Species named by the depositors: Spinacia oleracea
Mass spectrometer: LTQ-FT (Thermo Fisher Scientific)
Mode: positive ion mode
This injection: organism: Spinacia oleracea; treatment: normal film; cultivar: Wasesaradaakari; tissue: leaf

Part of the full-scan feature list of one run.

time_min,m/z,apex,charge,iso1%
22.67,1069.341,5.6e4,1,45
22.74,979.271,2.5e6,1,39
22.74,489.635,1.3e5,2,35
22.74,996.300,4.5e4,1,45
22.88,841.353,5.7e4,1,56
22.91,235.181,1.4e5,1,15
22.94,495.114,6.2e5,1,22
23.00,803.204,1.3e6,1,36
23.00,455.192,6.0e4,1,22
23.00,401.601,5.3e4,2,29
23.00,252.087,4.5e4,-,-
23.00,609.219,3.8e4,-,-
23.07,457.207,1.8e5,1,21
23.07,492.245,4.0e4,-,-
23.07,965.260,3.5e4,-,-
23.17,425.093,4.6e4,-,-
23.17,633.241,4.2e4,1,25
23.17,650.267,3.6e4,1,25
23.24,833.213,2.5e6,1,30
23.24,416.606,1.3e5,2,26
23.30,540.613,3.6e4,-,-
23.40,677.136,7.1e4,1,41
23.47,589.192,4.4e5,1,27
23.47,1281.579,2.1e5,1,64
23.47,624.230,5.9e4,1,24
23.50,1083.358,5.9e4,1,52
23.54,235.181,1.5e5,-,-
23.54,979.273,5.1e4,1,56
23.57,467.159,6.2e4,-,-
23.64,622.214,1.3e5,1,30
23.67,609.219,1.4e5,1,31
23.67,495.332,3.9e4,-,-
23.73,810.918,1.8e5,-,-
23.86,592.204,9.6e4,1,28
23.89,431.192,2.1e5,1,20
23.89,448.218,6.5e4,1,24
23.89,269.139,3.9e4,1,19
23.89,861.377,3.9e4,1,44
23.95,473.202,1.2e5,1,24
23.95,490.229,4.8e4,1,21
23.99,455.192,4.2e4,-,-
24.02,1251.567,2.0e5,1,61
24.02,827.408,3.9e4,1,45
24.02,695.365,3.5e4,1,33
24.05,1119.526,4.1e4,1,52
24.12,817.219,2.1e6,1,36
24.12,408.609,8.3e4,2,27
24.28,282.417,6.6e4,3,32
24.28,622.215,5.0e4,1,33
24.28,423.623,3.7e4,-,-
24.32,847.229,3.5e6,1,35
24.32,423.614,1.5e5,2,28
24.32,609.220,6.5e4,1,28
24.35,817.221,6.4e5,1,36
24.35,509.130,1.3e5,1,26
24.39,235.181,1.4e5,-,-
24.42,610.285,1.1e5,-,-
24.42,693.278,3.5e4,1,33
24.45,509.093,1.2e5,1,28
24.52,979.449,3.5e4,1,56
24.55,592.204,8.0e4,1,29
24.68,1353.267,7.2e4,1,66
24.72,1015.201,1.6e5,1,51
24.72,485.109,1.1e5,1,25
24.72,1161.237,3.6e4,1,52
24.76,694.163,1.9e5,1,33
24.76,1032.228,1.3e5,1,57
24.76,677.136,1.2e5,1,28
24.76,823.173,1.0e5,1,38
24.76,1370.293,4.3e4,1,78
24.79,947.346,4.6e4,1,50
24.83,847.231,5.2e4,1,47
24.83,1001.461,4.5e4,-,-
24.86,979.449,3.4e4,2,113
24.96,1118.726,4.2e4,1,65
25.02,235.180,1.5e5,-,-
25.04,380.033,6.6e4,-,-
25.04,261.554,4.1e4,-,-
25.10,691.064,5.2e4,-,-
25.10,1131.386,4.4e4,1,64
25.10,552.856,4.1e4,-,-
25.10,789.793,4.1e4,-,-
25.13,261.554,3.1e5,-,-
25.13,1045.162,7.0e4,1,55
25.13,523.081,6.6e4,1,18
25.13,614.286,5.1e4,-,-
25.13,1105.693,3.4e4,-,-
25.15,523.108,9.0e6,1,19
25.15,174.372,2.3e5,3,17
25.15,235.181,1.5e5,-,-
25.15,261.557,1.1e5,-,-
25.15,691.089,5.3e4,-,-
25.15,614.302,4.9e4,-,-
25.15,789.811,4.5e4,-,-
25.15,552.874,3.8e4,-,-
25.18,1045.212,1.2e6,1,48
25.18,691.073,5.5e4,-,-
25.18,614.292,5.0e4,-,-
25.18,522.603,4.4e4,-,-
25.18,552.863,4.3e4,-,-
